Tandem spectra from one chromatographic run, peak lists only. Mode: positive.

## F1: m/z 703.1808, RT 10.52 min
idx|MZ|RelativeIntensity
1|81.0291|45
2|87.0427|48
3|99.0798|42
4|117.0893|94
5|175.1353|44
6|186.1247|38
7|215.1479|53
8|313.2009|27
9|325.2209|28
10|365.1343|100
11|380.2450|49
12|380.7497|26
13|389.2559|32
14|409.2651|28
15|409.7658|26
16|438.7905|28
17|445.2800|28
18|447.2936|38
19|467.3082|53
20|496.3339|28
21|505.3336|31
22|554.3662|28
23|563.3754|39
24|621.4167|34
25|679.4645|47
26|698.8164|26
27|699.4844|35
28|701.5051|32

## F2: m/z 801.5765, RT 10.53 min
idx|MZ|RelativeIntensity
1|81.0306|14
2|87.0425|13
3|99.0808|23
4|157.1196|25
5|233.1740|18
6|247.8258|14
7|313.2051|15
8|438.2948|18
9|438.7897|12
10|447.3002|17
11|467.3088|25
12|467.8097|14
13|496.3308|39
14|505.3297|12
15|525.3494|37
16|554.3715|24
17|563.3808|15
18|583.3970|32
19|612.9175|12
20|621.4199|28
21|737.5152|14
22|795.5474|43
23|797.5814|14
24|798.5956|13
25|799.5275|19
26|799.6024|19
27|799.9047|15
28|801.5770|100

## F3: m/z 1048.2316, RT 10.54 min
idx|MZ|RelativeIntensity
1|175.1302|2
2|447.2923|1
3|563.3736|2
4|621.4179|3
5|679.4652|2
6|737.5009|2
7|738.5086|2
8|795.5462|2
9|853.5905|2
10|911.6251|2
11|1024.2024|3
12|1044.2283|4
13|1044.7280|6
14|1045.2427|14
15|1045.7511|13
16|1046.2596|9
17|1046.7068|32
18|1048.2307|100

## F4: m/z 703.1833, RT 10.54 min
idx|MZ|RelativeIntensity
1|81.0307|28
2|87.0417|27
3|99.0796|27
4|101.0936|23
5|117.0905|51
6|157.1217|36
7|175.1309|53
8|186.1253|57
9|244.1655|30
10|247.8318|42
11|305.8721|40
12|331.2080|28
13|365.1351|100
14|380.2492|30
15|389.2533|32
16|409.2649|31
17|438.2917|49
18|438.7881|49
19|447.2935|32
20|496.3301|40
21|505.3389|45
22|525.3550|37
23|563.3718|58
24|603.4085|21
25|621.4163|38
26|679.4648|50
27|699.4827|36
28|699.9837|29

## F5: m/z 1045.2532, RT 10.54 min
idx|MZ|RelativeIntensity
1|87.0434|37
2|115.0744|16
3|117.0882|24
4|175.1364|10
5|215.1389|7
6|389.2480|11
7|447.2901|22
8|457.2773|7
9|505.3386|12
10|563.3745|9
11|621.4211|18
12|679.4733|16
13|737.5003|21
14|738.5014|13
15|795.5562|10
16|796.5433|11
17|853.5856|13
18|911.6166|10
19|912.6418|11
20|969.6714|11
21|1023.6910|17
22|1024.1959|13
23|1027.7214|10
24|1028.7349|13
25|1042.2528|11
26|1042.5004|8
27|1042.7559|10
28|1045.2472|100

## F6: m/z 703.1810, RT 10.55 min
idx|MZ|RelativeIntensity
1|87.0426|34
2|99.0780|24
3|117.0906|58
4|157.1210|27
5|175.1337|28
6|186.1244|41
7|215.1446|25
8|247.8309|31
9|286.8596|24
10|305.8726|27
11|331.2068|34
12|365.1389|100
13|380.2447|32
14|389.2478|41
15|409.2665|40
16|409.7726|25
17|438.2876|40
18|447.2937|49
19|467.8149|31
20|487.3207|27
21|496.3280|32
22|505.3335|35
23|525.3581|36
24|554.3740|26
25|563.3734|38
26|621.4188|41
27|679.4643|52
28|699.9720|29

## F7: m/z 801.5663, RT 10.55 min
idx|MZ|RelativeIntensity
1|99.0790|13
2|117.0872|22
3|267.1753|12
4|331.2124|11
5|344.9021|13
6|389.2485|10
7|429.2851|12
8|438.2853|16
9|447.2932|13
10|467.8145|16
11|496.3422|14
12|496.8299|27
13|505.3426|13
14|525.3571|14
15|554.8752|22
16|563.3743|11
17|583.3963|16
18|583.8937|19
19|621.4125|18
20|679.4510|15
21|737.5023|19
22|795.5393|18
23|795.5742|18
24|797.5828|12
25|799.5193|15
26|799.5713|16
27|799.9186|13
28|801.5732|100

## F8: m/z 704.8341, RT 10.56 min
idx|MZ|RelativeIntensity
1|87.0425|22
2|99.0796|38
3|117.0898|48
4|157.1224|21
5|175.1315|29
6|186.1250|26
7|233.1742|43
8|244.1683|21
9|247.8307|41
10|267.1777|25
11|273.1855|26
12|305.8736|23
13|325.2203|22
14|331.2137|20
15|365.1368|90
16|389.2533|33
17|409.2696|34
18|438.2885|20
19|447.2940|37
20|467.3104|34
21|496.3341|21
22|505.3336|31
23|563.3810|26
24|621.4197|29
25|679.4608|37
26|698.8288|20
27|699.1595|21
28|704.8330|100

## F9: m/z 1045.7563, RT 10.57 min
idx|MZ|RelativeIntensity
1|87.0422|16
2|117.0910|14
3|157.1198|7
4|273.1861|8
5|447.2935|7
6|505.3425|8
7|506.3411|8
8|563.3762|8
9|564.3778|9
10|621.4132|7
11|679.4645|20
12|737.5037|13
13|738.5090|7
14|795.5421|15
15|796.5509|10
16|853.5724|14
17|854.5834|6
18|911.6265|10
19|912.6135|6
20|969.6877|10
21|970.6754|6
22|1024.2043|9
23|1027.7147|6
24|1028.7145|11
25|1043.2689|7
26|1043.7699|7
27|1044.2262|29
28|1045.7498|100

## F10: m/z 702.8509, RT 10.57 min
idx|MZ|RelativeIntensity
1|99.0794|65
2|117.0905|72
3|157.1208|39
4|175.1310|74
5|233.1731|44
6|247.8295|51
7|267.1820|47
8|273.1865|48
9|286.8593|37
10|305.8734|79
11|306.2040|43
12|313.1971|36
13|365.1363|71
14|380.2488|46
15|389.2527|55
16|409.2715|62
17|438.2906|69
18|447.2940|100
19|467.3092|87
20|496.3298|66
21|496.8335|44
22|505.3334|64
23|525.3516|52
24|563.3771|69
25|621.4222|66
26|679.4593|68
27|680.4668|40
28|699.4838|68

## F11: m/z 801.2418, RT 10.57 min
idx|MZ|RelativeIntensity
1|87.0417|31
2|99.0763|25
3|117.0920|52
4|175.1320|27
5|244.1674|24
6|273.1924|28
7|305.8748|26
8|363.9086|30
9|438.2901|26
10|438.7980|21
11|447.2958|44
12|467.3059|28
13|496.3356|49
14|525.3450|23
15|525.8411|29
16|554.3729|53
17|563.3766|28
18|583.3975|41
19|621.4178|41
20|679.4619|60
21|737.4984|53
22|738.5065|24
23|795.5432|55
24|796.5562|24
25|797.5526|25
26|797.6116|22
27|799.6067|33
28|801.2355|100

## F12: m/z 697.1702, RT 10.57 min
idx|MZ|RelativeIntensity
1|81.0301|51
2|87.0418|77
3|99.0798|96
4|117.0897|96
5|175.1331|66
6|186.1238|49
7|233.1740|65
8|244.1691|49
9|247.8298|94
10|267.1786|87
11|273.1854|56
12|305.8714|64
13|313.1976|56
14|331.2112|47
15|380.2432|71
16|389.2492|86
17|409.2698|58
18|429.2809|53
19|438.2889|80
20|447.2935|72
21|467.3107|100
22|495.3187|53
23|496.3356|83
24|505.3378|57
25|525.8547|84
26|612.4100|54
27|621.4233|48
28|679.4639|76

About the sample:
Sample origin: Homo sapiens
Mass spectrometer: maXis
Material: feces
Study: Danone fermentation study
